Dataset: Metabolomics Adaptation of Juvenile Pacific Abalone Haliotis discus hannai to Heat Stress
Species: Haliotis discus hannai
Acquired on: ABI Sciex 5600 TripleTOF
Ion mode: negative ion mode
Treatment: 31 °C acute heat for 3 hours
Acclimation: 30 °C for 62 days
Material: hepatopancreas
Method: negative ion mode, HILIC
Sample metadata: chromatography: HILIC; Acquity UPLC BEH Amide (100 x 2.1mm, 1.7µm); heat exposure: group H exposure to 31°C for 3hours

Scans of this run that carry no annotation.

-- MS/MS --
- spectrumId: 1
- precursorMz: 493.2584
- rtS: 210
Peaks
    439.2539=9
    433.2105=18
    351.0605=28
    341.1677=9
    313.1280=9
    267.0832=9
    122.9730=100
    79.9573=9
    60.9948=8
    59.0190=18

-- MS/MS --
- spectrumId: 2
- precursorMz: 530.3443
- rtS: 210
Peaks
    498.1345=25
    494.1685=25
    470.2025=50
    452.2042=50
    303.1425=25
    200.0533=50
    179.0665=25
    147.0844=50
    109.0303=21
    61.9899=100

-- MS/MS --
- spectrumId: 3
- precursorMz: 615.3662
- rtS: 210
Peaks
    577.3371=67
    571.3188=67
    557.1390=100
    527.2950=67
    490.3055=67
    489.3227=33
    325.0311=100
    267.0786=33
    152.9953=33
    61.9888=67

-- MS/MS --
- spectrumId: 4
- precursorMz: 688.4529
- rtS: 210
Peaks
    658.4044=16
    652.4358=100
    620.4179=16
    596.2775=16
    267.0717=16
    236.0167=16
    122.9808=16
    111.0040=14
    94.9228=14
    80.9139=14

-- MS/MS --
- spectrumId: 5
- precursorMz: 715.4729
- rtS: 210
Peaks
    715.4785=11
    688.4155=11
    655.1343=6
    652.4250=17
    633.1362=6
    620.4109=6
    595.0942=11
    547.1698=6
    425.0710=6
    61.9888=100

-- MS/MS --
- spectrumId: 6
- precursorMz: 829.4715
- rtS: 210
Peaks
    785.4126=100
    715.3506=50
    581.3284=50
    267.0580=50
    200.0473=50
    153.0075=43
    141.0195=43
    140.0150=43
    94.9256=43
    61.9921=43

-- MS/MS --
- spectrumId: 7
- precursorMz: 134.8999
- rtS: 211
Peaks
    134.8962=27
    99.9242=41
    93.0102=12
    92.0289=100
    76.9699=12
    68.0275=12
    66.0108=41
    65.0155=27
    61.0233=12
    41.9996=12

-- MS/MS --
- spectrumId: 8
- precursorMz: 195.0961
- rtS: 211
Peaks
    117.0024=50
    108.0436=100
    89.0233=50
    85.0290=100
    79.0163=50
    73.0259=50
    71.0164=50
    61.9910=50
    59.0147=100
    43.0203=100

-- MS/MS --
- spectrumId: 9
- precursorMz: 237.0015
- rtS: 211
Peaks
    176.9722=14
    158.9588=100
    152.0061=28
    114.9773=28
    85.0381=14
    79.9522=14
    61.9876=14
    59.0125=57
    51.0239=12
    42.0005=12

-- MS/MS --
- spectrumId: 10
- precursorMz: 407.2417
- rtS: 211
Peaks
    325.0285=33
    267.0740=33
    135.0300=33
    129.0141=33
    122.9730=33
    113.0163=29
    94.9803=29
    61.9876=33
    59.0147=100
    41.9978=29

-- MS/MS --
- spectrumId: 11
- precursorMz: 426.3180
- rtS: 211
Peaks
    408.2649=67
    366.0410=100
    268.0763=67
    267.0694=67
    233.9852=67
    233.0017=67
    155.0060=33
    135.0268=67
    124.9759=33
    61.9943=33

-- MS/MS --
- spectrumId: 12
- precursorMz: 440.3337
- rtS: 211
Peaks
    267.0855=50
    243.1818=50
    236.0491=50
    229.1140=50
    225.1303=50
    196.0761=50
    123.9787=50
    122.9808=100
    79.9573=100
    61.9876=100

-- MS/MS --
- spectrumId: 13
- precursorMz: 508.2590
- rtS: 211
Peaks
    440.3001=100
    421.2695=100
    311.1913=100
    293.1601=50
    267.1980=100
    232.9760=50
    196.0702=50
    137.9920=100
    122.9730=50
    78.9639=50

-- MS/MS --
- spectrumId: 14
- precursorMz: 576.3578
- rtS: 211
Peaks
    489.2915=99
    171.0073=9
    155.0008=4
    152.9953=100
    123.9755=4
    122.9746=25
    96.9752=4
    79.9598=4
    78.9589=9
    61.9876=4

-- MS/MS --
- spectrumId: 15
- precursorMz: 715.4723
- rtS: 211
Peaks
    688.2864=4
    655.4221=4
    652.4393=19
    633.0901=4
    595.0702=8
    197.0691=3
    183.0165=3
    176.9983=3
    61.9876=100
    45.9947=4

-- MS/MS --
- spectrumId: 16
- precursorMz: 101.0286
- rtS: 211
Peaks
    84.9487=100
    55.0170=86

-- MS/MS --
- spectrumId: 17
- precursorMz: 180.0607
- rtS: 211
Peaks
    165.0363=67
    124.0162=100
    122.0212=100
    121.0158=67
    96.0130=33
    79.0189=67
    66.0131=67
    59.0169=100
    55.0347=33
    41.9987=33

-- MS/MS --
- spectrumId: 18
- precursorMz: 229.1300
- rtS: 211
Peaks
    196.0702=33
    185.1768=33
    143.1217=33
    138.9727=33
    126.8967=33
    124.0068=100
    116.0694=33
    112.9909=33
    79.9573=67
    73.0271=33

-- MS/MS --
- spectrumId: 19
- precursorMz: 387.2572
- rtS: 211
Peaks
    257.1254=100
    225.0038=100
    222.9679=100
    195.1405=100
    194.9796=100
    143.1250=100
    122.9808=100
    96.9614=100
    94.9776=100
    59.0201=100

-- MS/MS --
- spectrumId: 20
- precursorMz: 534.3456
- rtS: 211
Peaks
    452.0069=14
    447.2897=100
    312.1489=14
    196.0347=14
    152.9901=14
    151.0219=14
    122.9746=14
    80.9189=28
    78.9576=14
    61.9899=28

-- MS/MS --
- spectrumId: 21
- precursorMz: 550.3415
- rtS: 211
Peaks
    506.2088=6
    463.2682=89
    447.2986=12
    353.2387=6
    268.0786=6
    196.0682=12
    171.0036=6
    152.9970=100
    122.9730=24
    78.9564=6

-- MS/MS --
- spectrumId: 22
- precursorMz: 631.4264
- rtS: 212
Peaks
    595.3993=50
    558.2839=50
    549.1801=50
    457.2325=100
    325.0462=50
    267.0671=50
    152.9953=50
    98.0228=43
    96.9544=43
    61.9876=43

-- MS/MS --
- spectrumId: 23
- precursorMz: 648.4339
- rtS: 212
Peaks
    631.3906=11
    610.3397=6
    585.2858=6
    574.2987=6
    490.9560=6
    295.9772=11
    267.0648=6
    196.0682=100
    194.9443=6
    72.0063=5

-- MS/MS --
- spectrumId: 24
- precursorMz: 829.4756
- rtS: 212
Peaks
    785.3968=100
    781.4280=50
    684.8509=50
    638.3377=50
    581.2911=50
    254.0385=43
    196.0682=50
    194.0525=43
    171.1010=43
    132.0388=43

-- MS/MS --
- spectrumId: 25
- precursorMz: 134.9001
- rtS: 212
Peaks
    108.0201=25
    107.0540=25
    99.9270=75
    92.0262=100
    76.9674=21
    66.0096=25
    65.0178=25
    64.0109=21
    59.0158=50
    41.0137=21

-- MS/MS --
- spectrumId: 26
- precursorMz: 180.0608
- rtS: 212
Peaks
    124.0162=67
    122.0211=100
    121.0173=67
    98.0270=67
    96.0212=67
    79.9535=67
    66.0085=67
    59.0104=67
    55.0316=67
    42.0023=100

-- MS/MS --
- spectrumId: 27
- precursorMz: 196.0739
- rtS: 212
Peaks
    194.0466=3
    180.0325=3
    150.0201=3
    124.0052=19
    106.9827=4
    94.9762=3
    93.9736=3
    80.9644=5
    79.9547=100
    59.0158=4

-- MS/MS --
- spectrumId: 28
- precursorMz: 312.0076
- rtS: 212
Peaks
    276.0053=25
    254.0340=100
    205.9940=25
    196.0543=25
    192.0335=25
    178.0112=25
    162.0262=25
    124.0068=50
    122.9761=25
    79.9623=25

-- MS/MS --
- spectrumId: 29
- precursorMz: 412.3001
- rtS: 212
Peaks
    303.9846=24
    281.1891=16
    235.9626=8
    196.0661=100
    178.9348=8
    155.0042=16
    135.0284=8
    124.0068=8
    98.0242=16
    61.9887=8

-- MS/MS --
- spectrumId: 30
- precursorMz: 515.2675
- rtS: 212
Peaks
    457.2413=4
    455.3142=2
    370.9262=2
    239.0162=1
    196.0642=2
    152.9987=5
    136.9687=2
    122.9839=2
    62.9829=2
    61.9887=100

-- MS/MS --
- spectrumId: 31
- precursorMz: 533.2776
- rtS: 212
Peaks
    489.2571=32
    374.9726=16
    256.0246=32
    216.9902=16
    196.0661=16
    153.0022=32
    137.9854=32
    122.9777=16
    80.9189=100
    61.9876=64

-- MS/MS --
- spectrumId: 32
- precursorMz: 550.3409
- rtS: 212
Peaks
    468.2327=4
    463.2741=69
    244.0459=4
    240.0232=4
    196.0661=4
    171.0127=4
    155.0007=13
    152.9935=100
    122.9745=9
    78.9664=4

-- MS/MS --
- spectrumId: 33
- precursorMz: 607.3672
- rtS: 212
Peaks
    550.2903=9
    547.2222=9
    544.2937=9
    531.1677=9
    527.2560=9
    487.2419=9
    463.2953=19
    254.0183=9
    155.0025=100
    153.0039=9

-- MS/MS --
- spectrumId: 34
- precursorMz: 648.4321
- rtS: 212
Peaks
    588.2540=3
    574.2817=6
    570.2274=3
    514.1854=3
    503.1904=3
    295.9988=3
    196.0622=100
    123.1117=3
    121.9947=3
    78.9164=3

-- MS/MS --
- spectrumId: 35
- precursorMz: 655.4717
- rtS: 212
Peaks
    648.1816=12
    596.0336=12
    595.4094=100
    577.3807=12
    196.0583=25
    193.0143=11
    154.9990=11
    135.0300=11
    98.0214=11
    61.9876=11

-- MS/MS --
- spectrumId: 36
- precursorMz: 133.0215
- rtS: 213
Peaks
    100.9353=29
    97.9268=29
    88.9940=29
    80.9619=29
    73.0283=29
    71.0152=100
    66.0085=67
    59.0179=67

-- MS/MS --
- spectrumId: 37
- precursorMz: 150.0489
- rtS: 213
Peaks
    133.0143=76
    108.0172=22
    106.0024=7
    105.0179=13
    90.0111=10
    80.0239=17
    78.0114=7
    66.0085=100
    41.9978=33
    41.0146=17

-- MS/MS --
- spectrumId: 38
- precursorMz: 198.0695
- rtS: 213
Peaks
    162.8465=100
    154.9990=100
    126.0022=100
    109.9803=50
    94.9830=50
    81.9550=50
    79.9598=100
    65.9982=50
    61.9887=50
    59.0147=100

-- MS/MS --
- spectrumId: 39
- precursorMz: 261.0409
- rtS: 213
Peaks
    181.0786=33
    96.9572=100
    85.0276=29
    83.0258=29
    73.0295=29
    66.0073=29
    61.9898=29
    59.0114=67
    45.9918=29
    45.0013=29

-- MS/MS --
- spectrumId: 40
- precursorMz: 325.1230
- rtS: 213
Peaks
    307.0945=8
    267.0762=21
    223.0392=100
    195.0423=78
    178.0187=12
    135.0349=16
    124.0099=66
    106.9827=12
    79.9585=4
    61.9887=16

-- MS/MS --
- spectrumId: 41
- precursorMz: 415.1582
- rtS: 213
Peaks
    122.9745=100
    94.9789=7
    79.9585=6
    59.0136=2

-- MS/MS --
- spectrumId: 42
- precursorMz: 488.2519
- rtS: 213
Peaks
    405.9821=4
    368.0359=4
    352.1565=4
    267.0762=4
    196.0622=100
    195.9127=4
    122.9761=25
    94.9816=4
    79.9686=4
    61.9898=4

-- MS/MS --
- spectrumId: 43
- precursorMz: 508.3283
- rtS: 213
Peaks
    421.2722=100
    410.1523=1
    403.2656=1
    291.9869=1
    252.0913=1
    196.0681=1
    152.9987=5
    122.9761=3
    87.0087=1
    78.9576=10

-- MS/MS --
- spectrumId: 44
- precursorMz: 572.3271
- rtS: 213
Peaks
    485.2679=48
    484.2407=4
    421.2722=14
    171.0091=9
    154.9955=2
    154.0086=2
    152.9952=100
    119.9806=2
    78.9589=6
    61.9909=2

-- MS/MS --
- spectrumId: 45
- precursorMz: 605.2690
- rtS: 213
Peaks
    572.2897=50
    561.1962=50
    517.2587=25
    485.2462=100
    463.0714=25
    457.2293=25
    443.2063=25
    254.0295=50
    152.9970=50
    61.9876=25

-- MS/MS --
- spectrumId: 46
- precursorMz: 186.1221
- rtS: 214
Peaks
    125.0999=100
    97.0651=67
    94.0294=29
    72.0480=29
    68.9987=29
    61.9920=29
    59.0157=29
    57.0333=29
    42.0014=67
    41.0074=29

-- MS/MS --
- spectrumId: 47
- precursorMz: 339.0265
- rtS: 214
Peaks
    254.0339=100
    192.0374=50
    178.0168=50
    162.0244=50
    158.9587=50
    136.0050=50
    122.9730=75
    79.9572=25
    61.9898=25
    59.0125=75

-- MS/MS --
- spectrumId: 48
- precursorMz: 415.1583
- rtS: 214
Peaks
    284.1968=1
    137.9853=1
    122.9776=100
    94.9803=8
    79.9572=7
    64.9679=1
    59.0136=1

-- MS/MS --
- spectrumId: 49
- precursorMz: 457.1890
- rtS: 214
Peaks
    397.0417=9
    375.0025=9
    298.1351=9
    217.0109=9
    201.0223=9
    152.9952=18
    122.9761=27
    94.9830=9
    79.9572=9
    61.9876=100

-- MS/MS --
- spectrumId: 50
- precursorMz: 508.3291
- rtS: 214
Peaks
    445.1965=2
    421.2663=100
    410.1722=2
    365.9601=2
    315.9790=2
    311.1812=2
    216.9922=2
    152.9969=5
    122.9652=2
    78.9588=9

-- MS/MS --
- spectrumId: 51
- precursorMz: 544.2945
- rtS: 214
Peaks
    457.2352=46
    421.2692=4
    303.2353=1
    240.0275=1
    171.0072=8
    152.9935=100
    78.9588=6

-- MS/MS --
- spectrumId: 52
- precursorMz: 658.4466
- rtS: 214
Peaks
    576.3376=9
    571.3050=4
    566.2576=4
    544.2805=13
    538.0626=4
    457.2322=80
    448.2589=4
    170.9980=4
    152.9987=37
    61.9898=100

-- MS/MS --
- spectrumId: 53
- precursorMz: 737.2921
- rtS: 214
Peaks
    658.4076=100
    325.0156=86
    292.9795=86
    267.0853=86
    206.0061=86
    163.0240=86
    159.0119=86
    124.9711=86
    122.9761=86
    121.9435=86

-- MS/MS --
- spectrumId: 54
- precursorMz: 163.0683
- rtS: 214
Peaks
    103.0670=43
    101.0412=43
    90.0071=43
    89.0245=43
    79.9597=43
    75.0086=43
    71.0163=50
    59.0157=50
    55.0170=43
    45.0003=100

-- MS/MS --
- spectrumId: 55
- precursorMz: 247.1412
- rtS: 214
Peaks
    133.9934=50
    111.0869=43
    100.0408=43
    99.0089=100
    91.0232=43
    86.0297=43
    85.0276=43
    61.9920=43
    59.0201=50
    43.0157=43

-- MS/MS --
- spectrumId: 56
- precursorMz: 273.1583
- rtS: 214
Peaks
    229.0181=4
    197.1341=4
    195.1090=4
    169.1360=8
    155.1232=4
    130.0824=17
    128.0326=45
    111.0321=4
    59.0125=100
    41.9960=4

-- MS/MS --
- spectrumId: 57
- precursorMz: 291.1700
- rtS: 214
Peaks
    167.0862=34
    126.0558=23
    114.0599=23
    100.0379=100
    84.0444=23
    73.0246=11
    61.9876=34
    59.0168=23
    58.0299=23
    41.9996=11

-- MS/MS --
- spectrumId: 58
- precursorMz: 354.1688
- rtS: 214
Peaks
    173.0605=2
    61.9876=100

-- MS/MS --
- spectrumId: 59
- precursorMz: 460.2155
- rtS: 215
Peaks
    251.1037=100
    133.0451=100
    132.0710=50
    127.0249=50
    126.0574=50
    124.0052=50
    122.9792=50
    87.0113=50
    82.0313=50
    61.9931=50

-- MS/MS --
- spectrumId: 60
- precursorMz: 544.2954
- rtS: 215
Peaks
    457.2292=51
    171.0017=5
    152.9935=100
    78.9601=4

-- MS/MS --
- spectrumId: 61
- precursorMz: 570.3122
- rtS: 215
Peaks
    544.2608=6
    483.2546=41
    457.2262=20
    329.2425=1
    171.0054=8
    152.9935=100
    117.9283=1
    96.9668=1
    78.9576=8

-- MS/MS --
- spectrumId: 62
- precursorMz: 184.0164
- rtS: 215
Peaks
    84.0186=86
    67.0216=86
    50.0051=86
    42.0005=100

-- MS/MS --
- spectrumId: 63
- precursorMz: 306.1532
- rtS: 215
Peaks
    198.1417=20
    136.0214=20
    128.0183=20
    79.9585=20
    74.0284=17
    66.0108=17
    61.9887=100
    59.0147=40
    45.9937=17
    41.9996=17

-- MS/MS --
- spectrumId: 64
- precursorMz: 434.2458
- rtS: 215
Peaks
    371.2241=100
    327.2338=12
    256.2113=4
    208.1396=6
    187.1113=4
    169.1069=4
    143.1216=4
    87.0533=8
    74.0260=9
    61.9876=30

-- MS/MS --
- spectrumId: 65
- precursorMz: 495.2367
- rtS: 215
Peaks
    415.1996=6
    408.2478=3
    371.2295=29
    327.2313=3
    244.1140=3
    124.9743=3
    122.9761=100
    94.9817=3
    79.9573=10
    61.9854=6

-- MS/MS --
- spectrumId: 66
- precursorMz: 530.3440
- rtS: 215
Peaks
    470.1810=16
    410.1780=8
    409.1683=8
    184.0483=8
    122.9730=16
    120.0161=7
    80.9682=7
    79.9560=7
    63.9705=7
    61.9865=100

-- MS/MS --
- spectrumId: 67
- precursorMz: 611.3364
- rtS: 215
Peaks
    611.3363=6
    575.3329=100
    551.3524=3
    551.2072=6
    497.2377=3
    491.1957=3
    469.1638=3
    425.2853=6
    243.1774=6
    61.9876=6

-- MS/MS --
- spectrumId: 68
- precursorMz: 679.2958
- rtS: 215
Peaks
    661.2560=40
    647.2411=100
    643.3394=60
    642.2384=40
    629.2136=40
    625.2963=20
    613.3150=20
    603.2603=20
    585.2347=20
    559.0245=20

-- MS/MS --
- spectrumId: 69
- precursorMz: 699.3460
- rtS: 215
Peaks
    647.2269=13
    617.2819=4
    613.3220=4
    603.2465=4
    575.2925=4
    519.2326=9
    122.9746=100
    94.9776=9
    79.9610=4
    61.9876=4

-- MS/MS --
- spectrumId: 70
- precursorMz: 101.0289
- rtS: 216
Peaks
    61.0024=100
    55.0201=100
    43.0175=100
    41.9987=100

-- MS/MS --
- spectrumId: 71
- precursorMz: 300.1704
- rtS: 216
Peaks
    224.0246=33
    214.1573=100
    169.0977=33
    143.1216=33
    130.0921=33
    70.0310=29
    61.9898=67
    59.0158=33
    55.0316=29
    41.9987=29

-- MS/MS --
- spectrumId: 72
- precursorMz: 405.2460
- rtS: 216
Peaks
    344.9835=67
    314.9807=67
    300.9541=33
    284.9627=67
    272.9484=33
    247.0165=33
    217.0048=33
    186.9902=100
    89.0259=33
    61.9887=100

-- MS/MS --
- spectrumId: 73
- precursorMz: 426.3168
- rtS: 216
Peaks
    408.2932=67
    371.2322=67
    248.0180=100
    232.9974=67
    229.1458=33
    225.1492=33
    164.0665=33
    122.9808=67
    113.0178=33
    61.9876=100

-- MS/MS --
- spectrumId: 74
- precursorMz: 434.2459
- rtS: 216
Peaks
    426.3031=4
    371.2241=100
    327.2542=8
    208.1356=4
    187.1036=4
    143.1132=6
    122.9792=4
    87.0612=4
    74.0248=4
    61.9876=29

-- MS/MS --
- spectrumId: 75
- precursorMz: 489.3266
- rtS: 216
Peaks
    426.2973=100
    408.2733=20
    406.9880=40
    385.1641=20
    371.2132=100
    327.2313=20
    267.0739=20
    152.9918=40
    122.9808=40
    61.9876=80

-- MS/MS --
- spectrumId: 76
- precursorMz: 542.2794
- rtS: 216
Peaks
    455.2153=43
    171.0036=5
    152.9953=100
    78.9601=5

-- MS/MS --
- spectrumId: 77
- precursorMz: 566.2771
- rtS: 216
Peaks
    542.2499=21
    455.2243=100
    196.0524=4
    193.9996=4
    171.0146=4
    152.9935=75
    144.9786=4
    122.9761=8
    112.9535=4
    78.9576=4

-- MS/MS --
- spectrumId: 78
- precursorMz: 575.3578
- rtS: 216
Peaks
    444.2247=5
    425.2737=100
    130.0873=18
    122.9761=79
    99.0565=4
    89.0246=5
    79.9585=4

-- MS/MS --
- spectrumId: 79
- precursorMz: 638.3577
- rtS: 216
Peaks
    575.3296=100
    425.2853=21
    313.9416=4
    298.2493=2
    294.1835=2
    267.0670=2
    266.0277=2
    186.0421=6
    122.9808=4
    61.9887=4

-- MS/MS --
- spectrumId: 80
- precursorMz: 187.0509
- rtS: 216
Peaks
    115.0225=100
    71.0140=3
    43.0000=8

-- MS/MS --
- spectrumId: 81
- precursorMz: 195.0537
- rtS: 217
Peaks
    187.0382=13
    159.8867=9
    133.0515=4
    124.0036=4
    116.9293=4
    115.0194=100
    108.9950=4
    80.9543=4
    79.9572=13
    71.0128=4

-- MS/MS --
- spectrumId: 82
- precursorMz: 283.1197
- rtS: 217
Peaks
    201.0303=13
    177.0375=7
    171.0127=7
    135.0267=7
    129.0076=7
    115.0194=7
    100.0407=13
    89.0232=26
    61.9887=100
    59.0190=7

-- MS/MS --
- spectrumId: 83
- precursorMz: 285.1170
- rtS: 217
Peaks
    247.1268=10
    225.1618=19
    173.0087=5
    122.9745=5
    115.0179=10
    89.0205=10
    87.0087=5
    83.0297=5
    61.9887=10
    59.0136=100

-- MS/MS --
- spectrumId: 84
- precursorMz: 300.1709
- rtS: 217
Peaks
    214.1552=100
    187.1131=10
    143.1182=31
    130.0840=85
    129.0634=10
    110.0318=7
    101.0737=7
    96.9557=10
    87.0546=7
    58.0321=7

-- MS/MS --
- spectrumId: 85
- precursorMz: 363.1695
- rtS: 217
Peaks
    327.2311=14
    300.1524=100
    256.1594=27
    214.1511=84
    187.1112=14
    143.1249=7
    130.0872=20
    110.0289=20
    89.0232=14
    61.9876=92

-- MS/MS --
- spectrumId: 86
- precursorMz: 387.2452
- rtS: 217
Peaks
    387.2434=67
    256.1909=67
    200.1485=33
    187.1035=33
    162.9379=33
    143.1232=33
    127.0708=67
    103.0499=33
    61.9931=33
    59.0114=100

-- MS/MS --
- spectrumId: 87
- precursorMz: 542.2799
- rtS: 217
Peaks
    455.2151=41
    171.0053=6
    152.9952=100
    78.9588=4

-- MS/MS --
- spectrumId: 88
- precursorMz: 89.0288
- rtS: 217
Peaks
    89.0298=2
    71.0152=1
    44.9994=2
    43.0203=100
    41.0056=54

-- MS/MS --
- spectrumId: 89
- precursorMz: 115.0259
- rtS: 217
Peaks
    89.0245=50
    43.0019=100
    41.0056=50

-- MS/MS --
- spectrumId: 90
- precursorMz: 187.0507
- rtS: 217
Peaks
    115.0210=100
    71.0128=2
    43.0000=9

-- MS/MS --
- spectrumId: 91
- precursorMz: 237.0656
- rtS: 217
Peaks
    171.0182=67
    166.0162=67
    158.9658=100
    124.0068=100
    89.0311=33
    87.0100=33
    80.9694=67
    79.9572=100
    61.9876=67
    59.0147=33

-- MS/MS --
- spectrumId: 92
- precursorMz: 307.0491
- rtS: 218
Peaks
    232.9973=8
    217.0005=38
    214.9848=100
    200.9725=20
    143.0022=20
    128.9820=8
    100.0393=20
    89.0205=31
    80.9151=8
    61.9876=8

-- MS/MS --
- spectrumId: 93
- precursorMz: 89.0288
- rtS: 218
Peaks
    89.0285=2
    71.0140=1
    43.0203=100
    41.0047=59

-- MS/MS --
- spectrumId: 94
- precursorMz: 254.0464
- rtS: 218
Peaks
    192.0355=33
    182.0102=12
    178.0168=66
    162.0191=40
    138.0250=13
    136.0067=82
    124.0068=22
    106.9784=15
    80.9657=76
    79.9560=100

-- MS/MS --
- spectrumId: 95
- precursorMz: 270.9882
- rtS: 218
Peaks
    252.9667=100
    199.0170=100
    186.0460=100
    144.9786=100
    129.0013=50
    127.0233=50
    126.9030=50
    115.0195=50
    87.0599=50
    61.9865=50

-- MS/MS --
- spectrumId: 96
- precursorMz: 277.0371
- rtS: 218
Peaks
    214.9848=100
    186.9864=69
    184.9779=28
    143.0040=65
    140.9894=16
    128.9885=16
    122.9777=11
    115.0165=11
    89.0219=87
    61.9876=21

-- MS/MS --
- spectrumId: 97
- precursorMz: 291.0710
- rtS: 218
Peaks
    201.0264=100
    199.0051=34
    184.9913=11
    129.0044=14
    127.0249=32
    115.0195=4
    113.0133=7
    89.0259=4
    61.9909=4
    46.9931=4

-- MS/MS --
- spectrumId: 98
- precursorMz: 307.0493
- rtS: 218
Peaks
    232.9952=14
    216.9985=50
    214.9869=100
    200.9686=35
    199.0111=14
    143.0006=35
    130.9671=14
    128.9885=28
    89.0219=53
    61.9876=14

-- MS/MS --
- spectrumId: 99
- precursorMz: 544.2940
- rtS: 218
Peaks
    457.2294=64
    254.0340=3
    200.9686=2
    171.0072=8
    155.0095=2
    154.0016=3
    152.9935=100
    96.9724=3
    78.9601=5
    61.9898=2

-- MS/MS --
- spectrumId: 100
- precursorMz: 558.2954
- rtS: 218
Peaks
    495.1591=2
    457.2324=5
    207.0543=1
    171.0054=100
    152.9987=3
    140.9828=1
    122.9761=1
    96.9765=1
    80.9189=1
    78.9614=10
